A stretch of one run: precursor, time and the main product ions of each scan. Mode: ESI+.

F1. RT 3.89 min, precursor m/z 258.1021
105.0329[39]
115.0084[6]
137.0916[5]
150.9865[6]
157.0589[7]
163.0732[30]
164.0779[33]
178.9999[5]
197.0098[24]
197.1615[7]
215.0244[16]
217.0993[6]
239.1213[6]
258.1018[100]

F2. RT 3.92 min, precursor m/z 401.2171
83.0856[12]
97.1034[8]
125.0947[15]
163.0748[11]
189.1136[15]
213.1082[11]
227.1259[11]
229.0912[9]
347.2289[9]
367.2339[8]
383.2117[10]
399.0791[9]
399.2202[12]
401.2231[100]

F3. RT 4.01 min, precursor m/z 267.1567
133.0955[2]
147.1151[2]
177.1357[2]
185.1289[2]
194.7712[2]
207.1356[3]
215.0277[2]
231.0877[2]
249.1562[3]
250.1492[2]
253.1195[2]
254.1293[2]
265.1321[3]
267.1566[100]

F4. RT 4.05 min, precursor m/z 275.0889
85.0654[9]
95.0852[12]
109.1011[9]
121.0838[9]
121.1026[10]
126.0431[7]
163.1140[11]
187.1179[9]
189.1123[8]
191.0845[7]
193.1489[8]
249.9122[9]
267.1501[9]
275.0865[100]

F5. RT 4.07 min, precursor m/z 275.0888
128.9862[9]
147.0107[9]
149.0943[11]
151.1231[11]
179.1466[9]
191.1403[19]
192.0893[17]
197.1288[10]
201.0298[8]
212.1114[20]
230.0776[9]
234.1093[10]
268.1272[10]
275.0908[100]

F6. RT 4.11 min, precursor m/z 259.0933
83.0850[2]
127.9065[4]
143.0896[3]
143.1084[4]
171.0367[3]
190.9476[3]
213.9800[5]
221.1080[3]
223.8223[3]
230.0501[3]
235.0807[6]
245.1505[3]
247.1440[4]
259.0954[100]

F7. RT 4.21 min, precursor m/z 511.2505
125.1026[4]
127.0755[5]
165.0872[4]
173.0910[7]
267.1172[12]
283.1522[5]
291.1440[4]
317.0642[5]
375.2124[4]
456.2466[4]
508.2997[8]
509.2316[12]
509.2802[17]
511.2531[100]

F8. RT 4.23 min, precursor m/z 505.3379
121.0970[5]
227.1331[8]
245.1409[5]
261.1159[6]
293.1705[6]
333.1817[4]
337.1105[5]
382.2141[5]
471.2560[6]
487.3350[4]
502.3036[5]
503.2232[7]
503.2738[9]
505.3348[100]

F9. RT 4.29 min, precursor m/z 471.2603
91.0554[15]
97.1035[16]
125.0969[16]
141.0514[20]
143.1089[19]
149.0594[15]
227.1259[65]
247.0840[13]
262.1135[19]
369.2003[14]
453.2440[26]
468.2902[17]
469.2593[30]
471.2615[100]

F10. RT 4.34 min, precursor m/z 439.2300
95.0811[11]
143.1102[14]
151.0749[8]
187.1128[11]
191.1096[9]
231.1300[8]
305.1613[10]
337.0892[13]
363.2137[8]
386.1598[10]
437.2157[37]
437.2471[26]
437.2921[17]
439.2262[100]

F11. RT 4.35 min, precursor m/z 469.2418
147.1158[13]
151.0764[16]
159.1093[13]
203.1122[12]
227.1296[21]
233.0787[17]
261.1104[18]
299.1748[15]
335.0868[12]
413.2513[12]
449.2684[12]
466.2904[17]
467.2245[100]
469.2409[73]

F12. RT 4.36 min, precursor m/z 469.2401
155.1075[4]
167.1054[7]
183.0985[4]
199.1449[4]
261.1062[10]
336.9573[4]
383.1750[4]
387.2027[3]
450.2599[4]
453.2614[4]
461.7079[3]
466.2614[7]
467.2253[23]
469.2392[100]

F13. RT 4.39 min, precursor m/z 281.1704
81.0725[8]
99.0451[9]
111.0867[8]
117.0704[11]
123.0433[15]
133.0657[14]
147.0808[8]
197.0589[11]
199.0754[12]
211.0748[27]
225.0920[11]
245.1508[15]
256.8428[10]
281.1697[100]

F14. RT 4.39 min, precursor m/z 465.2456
155.1118[14]
163.0776[17]
203.1288[16]
231.0595[12]
239.1102[18]
279.1223[14]
329.1342[13]
367.1778[13]
367.1977[16]
431.2820[15]
462.2501[13]
463.2356[31]
463.2665[44]
465.2462[100]

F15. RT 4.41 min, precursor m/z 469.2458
81.0688[13]
107.0514[20]
161.1320[11]
173.0931[10]
189.1233[10]
227.1230[18]
235.1701[12]
261.1133[15]
369.1938[18]
451.2415[16]
466.2476[13]
467.2127[17]
467.2488[15]
469.2434[100]

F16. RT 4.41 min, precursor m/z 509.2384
135.0698[10]
137.0590[9]
151.1199[9]
217.1608[13]
237.1551[15]
259.1463[9]
300.1219[10]
323.1489[14]
327.0231[9]
400.2119[9]
493.3178[11]
507.2535[40]
507.2918[55]
509.2326[100]

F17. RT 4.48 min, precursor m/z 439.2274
105.0365[6]
121.1031[6]
151.1108[11]
214.1146[6]
334.1829[6]
390.2231[7]
406.2757[7]
419.2796[8]
423.2311[10]
436.2722[11]
437.2142[11]
437.2538[39]
437.2904[25]
439.2305[100]

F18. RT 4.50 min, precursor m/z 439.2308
140.1181[4]
163.0777[6]
196.9917[4]
204.1731[5]
242.1398[4]
260.1855[4]
289.1729[6]
333.1527[4]
349.1064[6]
418.2607[4]
436.2747[11]
437.2417[18]
437.2941[13]
439.2293[100]

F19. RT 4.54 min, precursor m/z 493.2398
145.0399[13]
177.0997[13]
189.1118[11]
249.1078[22]
250.1125[20]
289.1780[13]
305.1411[18]
433.2185[12]
460.2940[13]
477.2599[12]
491.2267[12]
491.2583[29]
491.2954[37]
493.2455[100]

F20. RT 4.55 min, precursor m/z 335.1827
109.1097[4]
123.1181[5]
149.0591[20]
150.0637[20]
187.1342[5]
215.0252[5]
217.1199[5]
279.2369[8]
280.1031[4]
280.2358[5]
315.2281[4]
333.1673[4]
333.2001[5]
335.1824[100]

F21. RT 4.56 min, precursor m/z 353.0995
117.0622[10]
125.0996[12]
145.1008[16]
163.0726[9]
195.0981[8]
205.0857[9]
209.1224[9]
219.0894[8]
227.1115[9]
313.2057[8]
335.1759[9]
351.1500[11]
351.2142[45]
353.1021[100]

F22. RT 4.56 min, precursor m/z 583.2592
143.1058[5]
193.1205[5]
209.1066[6]
267.1550[12]
269.1248[7]
297.1248[48]
298.1268[10]
299.1414[5]
364.2293[5]
567.2867[5]
580.3598[14]
581.3101[9]
581.3680[10]
583.2584[100]

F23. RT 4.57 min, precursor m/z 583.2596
166.0901[8]
181.0477[9]
251.1238[11]
267.1206[12]
267.1582[10]
286.1371[9]
297.1219[37]
298.1205[11]
299.1413[9]
337.0981[10]
580.3548[13]
581.3151[25]
581.3583[19]
583.2611[100]

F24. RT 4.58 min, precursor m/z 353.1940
97.1022[6]
107.0843[6]
121.0999[10]
161.1289[7]
167.1101[7]
195.1056[6]
227.1462[6]
238.1140[7]
247.1295[6]
315.2294[9]
324.1878[6]
333.2141[11]
351.2127[33]
353.1956[100]

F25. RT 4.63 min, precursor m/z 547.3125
149.0612[18]
177.1247[25]
189.1126[26]
227.1275[32]
335.1879[24]
337.1030[100]
338.1139[26]
341.2057[22]
359.2049[25]
387.2349[30]
511.3013[38]
529.2968[18]
545.3100[45]
545.3492[52]

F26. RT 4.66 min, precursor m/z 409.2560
107.0875[3]
193.1224[2]
247.1200[2]
249.0898[2]
249.1625[2]
265.1782[2]
352.2210[2]
373.2735[2]
375.2148[2]
380.4355[2]
391.2208[2]
407.1974[7]
407.2384[14]
409.2554[100]

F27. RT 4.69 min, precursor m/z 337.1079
121.0993[1]
135.0802[1]
157.0870[1]
172.0584[1]
226.1584[1]
240.1067[1]
256.1498[1]
275.2110[1]
293.9335[1]
300.1263[1]
321.1793[1]
335.1827[3]
335.2187[16]
337.1043[100]

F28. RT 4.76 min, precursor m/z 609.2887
207.1335[3]
209.0783[4]
245.1391[4]
267.1562[3]
337.1110[7]
388.2424[6]
423.1974[7]
435.2006[5]
435.2495[4]
606.2899[4]
606.3226[4]
606.3660[5]
607.3102[19]
609.2879[100]

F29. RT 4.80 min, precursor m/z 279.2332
81.0709[16]
93.0687[32]
95.0823[11]
119.0852[28]
127.1126[26]
135.1152[18]
137.0951[14]
147.1145[12]
160.1254[15]
163.1086[13]
234.1999[11]
249.0872[14]
261.2206[30]
279.2295[100]

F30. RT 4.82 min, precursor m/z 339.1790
277.2249[2]
321.1649[3]
337.1036[100]
337.2370[4]
339.1790[15]

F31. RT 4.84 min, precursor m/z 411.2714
95.0487[8]
141.0945[8]
151.1161[8]
162.1050[9]
187.0906[7]
207.1357[8]
223.1350[8]
278.1638[7]
314.6582[8]
315.1988[9]
393.2599[8]
409.2028[14]
409.2567[100]
411.2681[90]

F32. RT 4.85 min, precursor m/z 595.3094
135.0790[4]
209.0764[16]
227.1339[4]
231.0520[4]
279.1555[11]
337.1057[8]
338.1091[4]
407.2035[8]
409.2153[7]
419.2057[5]
592.3653[5]
592.4078[5]
593.3295[29]
595.3107[100]

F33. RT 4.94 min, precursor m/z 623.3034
209.0784[4]
227.1268[2]
267.1625[3]
337.1031[5]
337.2391[2]
435.1955[9]
436.2042[2]
437.2116[8]
605.3488[2]
620.3613[2]
620.3987[3]
621.3048[2]
621.4161[11]
623.3030[100]

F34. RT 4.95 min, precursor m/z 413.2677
135.0766[7]
145.1016[11]
149.0573[17]
155.1086[9]
277.2238[7]
295.2193[9]
349.1048[7]
351.2236[8]
351.2563[13]
377.2642[11]
397.1987[7]
406.2254[8]
411.2726[13]
413.2626[100]

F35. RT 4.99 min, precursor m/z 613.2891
227.0587[24]
227.1292[22]
245.0760[19]
261.1032[18]
263.0760[24]
301.0882[13]
415.2220[16]
425.1855[41]
443.1879[15]
453.1808[15]
597.3120[26]
610.3245[29]
610.3662[13]
611.3339[100]

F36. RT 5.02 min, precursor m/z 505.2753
109.1030[13]
171.1167[8]
187.1087[8]
211.0842[8]
317.1743[38]
318.1752[16]
352.1633[8]
435.3347[8]
457.2076[8]
485.3163[9]
487.3461[12]
503.2987[31]
503.3579[55]
505.2747[100]

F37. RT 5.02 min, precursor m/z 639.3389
293.2138[10]
323.1761[8]
325.1815[9]
434.6606[8]
635.4268[9]
636.3334[11]
636.4046[16]
636.4524[12]
637.2740[9]
637.3151[22]
637.3381[23]
637.4069[16]
637.5310[8]
639.3359[100]

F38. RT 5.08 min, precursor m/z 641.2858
167.1120[7]
227.0586[9]
227.1248[18]
245.0695[20]
263.0797[14]
331.1859[6]
337.1030[18]
453.1789[31]
454.1817[8]
471.1925[20]
472.1908[6]
638.3784[9]
639.3640[9]
641.2830[100]

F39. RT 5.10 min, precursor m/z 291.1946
81.0713[12]
85.0640[14]
121.0660[11]
129.0693[7]
137.0978[16]
179.0730[8]
179.1102[19]
179.1478[8]
192.1376[11]
207.1326[16]
211.0634[11]
273.1882[16]
284.1540[10]
291.1928[100]

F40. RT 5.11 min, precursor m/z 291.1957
85.0644[14]
95.0517[11]
95.0851[11]
107.0835[16]
114.9150[9]
117.0752[11]
147.0668[9]
151.1121[16]
171.1134[22]
187.1512[9]
195.1071[9]
207.0322[9]
207.1378[14]
291.1931[100]

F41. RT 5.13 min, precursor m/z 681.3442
209.1611[7]
335.2148[7]
337.1032[53]
337.2405[11]
338.1103[8]
365.1356[100]
366.1400[39]
437.2139[8]
437.2463[7]
493.2295[7]
679.3248[12]
679.3699[12]
679.4523[23]
681.3456[92]

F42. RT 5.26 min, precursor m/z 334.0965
105.0333[12]
149.0596[100]
150.0631[13]
197.0133[3]
215.0232[4]
334.0973[21]

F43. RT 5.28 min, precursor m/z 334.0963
105.0333[11]
149.0595[100]
150.0630[14]
197.0124[3]
215.0227[3]
334.0969[28]

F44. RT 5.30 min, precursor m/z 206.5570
95.0491[22]
105.0328[100]
106.0376[8]
124.0858[20]
143.0379[8]
165.1113[27]
166.0927[8]
178.9951[8]
181.0364[7]
191.1078[7]
195.0241[10]
195.0487[19]
195.2365[8]
197.0139[49]

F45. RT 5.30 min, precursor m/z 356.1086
85.0988[7]
95.0841[8]
105.0328[19]
147.1142[9]
149.0593[100]
181.1227[17]
195.1478[8]
215.1755[9]
221.1557[12]
239.1711[7]
247.1668[12]
285.0586[7]
339.2661[13]
356.1066[30]

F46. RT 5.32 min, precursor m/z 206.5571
84.9603[5]
105.0122[14]
105.0328[100]
118.0669[9]
119.0799[7]
124.0904[12]
135.0843[5]
148.0886[9]
165.1131[8]
179.0033[26]
195.0495[20]
195.1161[7]
197.0117[21]
198.1652[7]

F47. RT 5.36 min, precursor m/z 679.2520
227.1264[2]
334.1004[2]
337.1059[72]
338.1095[10]
339.1068[2]
365.0651[3]
365.1364[100]
365.2356[5]
366.1392[21]
367.1492[3]
367.2069[3]
663.4185[2]
677.3515[3]
677.4453[7]

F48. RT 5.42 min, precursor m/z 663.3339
137.0962[4]
189.1123[4]
233.0776[4]
249.1047[4]
333.2010[3]
337.1060[80]
337.2339[11]
338.1103[7]
349.1973[29]
350.2043[8]
437.2169[6]
475.2340[13]
661.3965[7]
663.3320[100]

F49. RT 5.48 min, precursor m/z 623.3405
185.1292[3]
209.1122[4]
227.1291[8]
293.2124[4]
309.1635[4]
337.1049[4]
365.1394[4]
397.2255[3]
435.2345[5]
436.2362[4]
437.2163[6]
621.3275[10]
621.3950[10]
623.3419[100]

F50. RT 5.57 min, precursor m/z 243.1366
85.0999[8]
95.0791[9]
100.1178[9]
127.1107[10]
133.1017[9]
143.1028[8]
153.0053[7]
159.1201[9]
197.1869[16]
217.0408[10]
222.1205[8]
225.1804[11]
226.0521[8]
243.1342[100]

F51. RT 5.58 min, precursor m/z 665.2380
123.1198[2]
337.1063[70]
337.2280[4]
338.1109[13]
339.1082[3]
351.0647[2]
351.1196[100]
351.2142[4]
352.1229[11]
353.1200[4]
461.2702[3]
662.4593[3]
663.3565[5]
663.4218[4]

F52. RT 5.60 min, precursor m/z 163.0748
105.0337[45]
119.0253[6]
119.0430[4]
139.1044[8]
163.0737[100]

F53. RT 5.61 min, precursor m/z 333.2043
83.0867[6]
133.0841[5]
141.0933[4]
149.0590[100]
150.0636[7]
163.1523[5]
206.0968[5]
217.0805[4]
233.0723[4]
295.1729[4]
317.1253[4]
317.2054[4]
331.1880[93]
333.2036[60]

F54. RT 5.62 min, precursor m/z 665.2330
146.0947[10]
221.1234[12]
225.1714[11]
331.1857[15]
337.1055[68]
338.1082[20]
347.2295[14]
349.1957[12]
351.1225[100]
352.1255[27]
365.1397[19]
423.1864[12]
663.3714[45]
663.4175[37]

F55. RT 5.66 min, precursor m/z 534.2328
105.0318[6]
149.0593[100]
150.0623[11]
193.0859[17]
194.0886[4]
215.1050[4]
307.0662[4]
307.1168[43]
308.1217[7]
351.1389[7]
501.3417[4]
531.3681[8]
532.3025[5]
532.3724[10]

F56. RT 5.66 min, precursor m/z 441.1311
163.1140[9]
199.0434[12]
219.1432[9]
233.0836[13]
289.1445[15]
289.2544[10]
417.2248[11]
423.2420[10]
433.2366[10]
438.2520[20]
439.2148[11]
439.2606[23]
439.3642[10]
441.1301[100]

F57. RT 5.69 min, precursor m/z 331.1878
105.0344[3]
110.0839[3]
130.0753[3]
141.1317[3]
142.9505[3]
149.0596[100]
150.0697[3]
257.1495[4]
266.1706[3]
271.2276[5]
289.1571[3]
319.2202[4]
329.1559[3]
331.1909[64]

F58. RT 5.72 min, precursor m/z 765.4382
125.0576[9]
166.0902[9]
217.1451[9]
227.1235[13]
315.1975[12]
391.2459[35]
577.3500[10]
589.4147[10]
745.4811[9]
761.4141[11]
762.4011[18]
763.4048[26]
763.5045[19]
765.4378[100]

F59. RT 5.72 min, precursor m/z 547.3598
143.1465[10]
227.1250[20]
233.0808[12]
255.2354[26]
256.2357[10]
261.1105[10]
337.1064[55]
338.1189[14]
451.0453[10]
511.3248[16]
511.3683[16]
545.2808[15]
545.3494[66]
547.3612[100]

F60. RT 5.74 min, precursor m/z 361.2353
84.0791[9]
105.0322[28]
163.0760[100]
164.0802[13]
185.1575[15]
208.1061[8]
237.1705[11]
253.1754[11]
309.1172[9]
315.8458[11]
321.1129[11]
327.1461[9]
345.2760[9]
361.2343[99]

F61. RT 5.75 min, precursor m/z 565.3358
133.0680[6]
133.0855[7]
337.1017[7]
337.2334[6]
365.1361[5]
489.2788[6]
527.3525[6]
545.2913[6]
562.3521[8]
562.3762[8]
563.2706[8]
563.3216[23]
563.3750[16]
565.3345[100]

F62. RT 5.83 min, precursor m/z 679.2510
335.2177[4]
337.0409[4]
337.1049[100]
338.1085[18]
339.1107[4]
365.1363[68]
366.1378[18]
367.1420[2]
676.4089[3]
677.3983[2]

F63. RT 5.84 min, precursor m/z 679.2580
335.2181[4]
337.1048[100]
337.2336[2]
338.1100[18]
339.1107[6]
363.2136[2]
365.0558[2]
365.1371[64]
366.1395[18]
677.4120[3]

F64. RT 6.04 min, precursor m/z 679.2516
337.1048[30]
338.1080[5]
365.1358[100]
366.1408[24]
367.1423[3]
677.4436[2]

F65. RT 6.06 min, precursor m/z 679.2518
133.0861[3]
337.1050[34]
338.1036[6]
365.1365[100]
366.1403[24]
367.1395[3]
677.4470[3]

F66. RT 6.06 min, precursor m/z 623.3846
89.0612[48]
133.0846[74]
177.1122[37]
210.1197[42]
243.1572[28]
247.2037[32]
265.1698[31]
321.2372[42]
365.1355[44]
451.2310[43]
615.7332[32]
621.3977[100]
621.7335[35]
623.3831[95]

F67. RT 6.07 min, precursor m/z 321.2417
85.0972[4]
197.1074[3]
197.1360[4]
199.1727[4]
201.0794[5]
201.1718[6]
219.9878[4]
238.1854[3]
257.0782[4]
297.6989[7]
303.2347[8]
319.1793[5]
319.2278[15]
321.2381[100]

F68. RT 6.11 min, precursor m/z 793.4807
89.0588[9]
133.0849[7]
177.1113[6]
247.2057[8]
265.1669[5]
291.2297[5]
407.2045[5]
451.2292[4]
495.2624[4]
782.4800[3]
782.9821[4]
790.9992[53]
791.5021[55]
793.4764[100]

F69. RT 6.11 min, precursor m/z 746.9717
89.0593[23]
121.0663[7]
133.0857[26]
165.0918[8]
177.1117[16]
199.1252[7]
221.1402[14]
247.2064[10]
291.2315[15]
451.2314[7]
738.4606[9]
744.4968[34]
744.9974[26]
746.9708[100]

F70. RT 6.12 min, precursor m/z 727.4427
89.0599[9]
133.0857[11]
175.0976[3]
177.1128[8]
221.1373[4]
243.1507[3]
247.2056[3]
265.1655[3]
291.2326[6]
716.4474[4]
716.9456[3]
724.9584[53]
725.4592[43]
727.4376[100]

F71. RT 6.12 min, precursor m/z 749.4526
89.0600[7]
133.0855[9]
147.0815[2]
177.1134[5]
221.1403[3]
247.2053[6]
265.1649[2]
407.2070[2]
451.2228[2]
738.9712[2]
746.4380[3]
746.9734[47]
747.4732[41]
749.4517[100]

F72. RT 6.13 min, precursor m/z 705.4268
89.0585[8]
133.0868[11]
177.1127[7]
221.1386[4]
243.1528[3]
247.2053[3]
265.1638[2]
291.2307[4]
365.1351[9]
694.4336[5]
694.9302[3]
702.9476[45]
703.4482[38]
705.4248[100]

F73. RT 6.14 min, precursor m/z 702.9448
89.0588[31]
133.0855[25]
177.1115[11]
243.1501[9]
247.2058[14]
291.2325[9]
365.1352[14]
451.2292[11]
495.2574[9]
694.4346[18]
694.9368[9]
700.4677[24]
700.9774[25]
702.9442[100]

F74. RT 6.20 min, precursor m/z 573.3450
89.0605[5]
133.0880[11]
165.0921[4]
177.1137[8]
199.1280[4]
221.1400[8]
227.1263[5]
337.1059[5]
371.2402[5]
499.2854[5]
562.3483[4]
570.8652[13]
571.3645[12]
573.3439[100]

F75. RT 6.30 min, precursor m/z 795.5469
235.1356[2]
239.1579[2]
319.2294[4]
337.1001[2]
341.2159[2]
499.2397[3]
503.2965[4]
791.4620[3]
791.5038[2]
791.5749[3]
792.4755[3]
793.4462[3]
793.5319[18]
795.5431[100]

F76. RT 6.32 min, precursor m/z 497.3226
85.0998[5]
89.0585[8]
133.0861[14]
173.0217[4]
177.1116[11]
221.1333[4]
241.2171[5]
395.2209[7]
479.3730[3]
486.3237[4]
486.8312[7]
495.3254[7]
495.3624[4]
497.3195[100]

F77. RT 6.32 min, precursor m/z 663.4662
89.0598[3]
133.0882[3]
163.1139[3]
184.0737[27]
265.1190[3]
365.1367[11]
365.2453[3]
366.1375[8]
655.4678[3]
657.4128[3]
660.3914[3]
661.3102[4]
661.4432[24]
663.4641[100]

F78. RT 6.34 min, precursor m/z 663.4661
184.0731[8]
217.1228[1]
337.1033[6]
338.1090[1]
365.1370[12]
366.1353[3]
395.2134[1]
424.3373[1]
460.2769[2]
659.5494[1]
661.3025[1]
661.3903[4]
661.4462[9]
663.4654[100]

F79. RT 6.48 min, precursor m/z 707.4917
89.0592[1]
184.0739[1]
365.1344[1]
703.5446[1]
704.5404[2]
705.4247[1]
705.5386[1]
707.4928[100]

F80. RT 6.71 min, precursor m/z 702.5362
85.0996[4]
89.0588[14]
99.1149[3]
117.0931[3]
133.0854[14]
177.1126[8]
183.2103[7]
184.0725[8]
265.1647[3]
503.3044[4]
685.5065[14]
686.5140[4]
699.4416[4]
702.5356[100]

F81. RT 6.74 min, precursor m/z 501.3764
111.0834[2]
182.0092[2]
207.1003[2]
261.0993[2]
329.2308[2]
403.8153[2]
443.3363[3]
444.3169[2]
485.3469[2]
493.3328[2]
499.1695[4]
499.3743[4]
499.4308[2]
501.3755[100]

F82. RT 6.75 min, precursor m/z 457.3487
135.1178[3]
189.1653[7]
190.1678[3]
207.1748[8]
215.1456[5]
229.1590[11]
233.1522[11]
399.3072[5]
437.2662[3]
437.3403[18]
438.2965[3]
438.3549[4]
455.3546[42]
457.3493[100]

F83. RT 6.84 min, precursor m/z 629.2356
133.0832[7]
187.1071[7]
228.9798[6]
261.1130[13]
337.1027[21]
338.1062[8]
399.3641[6]
409.1230[14]
428.3651[6]
446.3874[9]
507.1945[8]
611.4719[8]
627.4297[5]
629.2373[100]

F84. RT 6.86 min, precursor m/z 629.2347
89.0583[6]
101.0690[6]
133.0847[10]
149.0585[6]
189.0157[6]
261.1097[11]
337.1094[8]
338.1067[9]
409.1326[12]
507.1932[7]
611.4663[11]
627.3553[8]
627.4045[9]
629.2358[100]

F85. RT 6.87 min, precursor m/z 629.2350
89.0597[7]
149.0592[3]
177.1150[4]
261.1138[14]
337.1081[9]
338.1131[6]
409.1299[25]
410.1283[3]
439.3060[3]
545.4171[4]
611.4717[7]
626.4512[5]
627.3916[5]
629.2346[100]

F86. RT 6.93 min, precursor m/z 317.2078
81.0684[4]
95.0515[6]
105.0329[28]
121.1053[7]
136.9287[4]
149.0591[100]
150.0620[19]
158.9965[8]
191.0938[4]
255.2444[5]
271.1965[4]
279.1291[4]
287.1510[4]
317.2077[44]

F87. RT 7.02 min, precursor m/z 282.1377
151.1520[20]
161.0962[10]
193.0856[10]
194.0914[14]
201.0847[10]
222.1134[44]
223.1188[9]
241.1252[23]
242.1242[9]
243.1183[25]
252.1225[100]
253.1294[11]
253.2537[11]
264.1236[38]

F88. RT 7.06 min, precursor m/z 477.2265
159.1223[10]
186.0313[7]
211.1081[5]
251.0450[28]
252.0505[7]
318.7462[6]
363.1767[7]
419.2326[11]
428.9656[5]
459.3552[7]
461.8495[6]
471.3328[5]
475.3304[20]
477.2242[100]

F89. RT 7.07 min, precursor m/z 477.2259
153.0543[4]
168.1863[4]
251.0477[9]
252.0571[8]
307.1090[8]
342.1848[4]
363.1730[19]
367.6844[4]
387.3406[4]
419.2393[11]
420.2461[5]
457.3628[5]
475.3122[19]
477.2213[100]

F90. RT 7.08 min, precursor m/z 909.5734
87.0425[8]
95.0530[5]
184.1053[5]
227.1313[5]
515.3322[7]
864.5651[5]
864.6014[5]
905.5029[7]
905.5502[6]
905.6161[9]
906.6309[7]
907.5753[10]
907.6340[6]
909.5753[100]

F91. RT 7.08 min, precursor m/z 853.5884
171.1017[9]
222.9603[8]
227.0717[7]
227.1304[14]
337.1163[9]
347.2005[10]
461.3159[10]
507.3097[11]
807.9963[11]
849.5430[9]
849.6277[11]
851.5317[39]
851.5872[14]
853.5822[100]

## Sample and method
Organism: Homo sapiens
MS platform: maXis
Run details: material: feces
Dataset: Danone fermentation study
MassIVE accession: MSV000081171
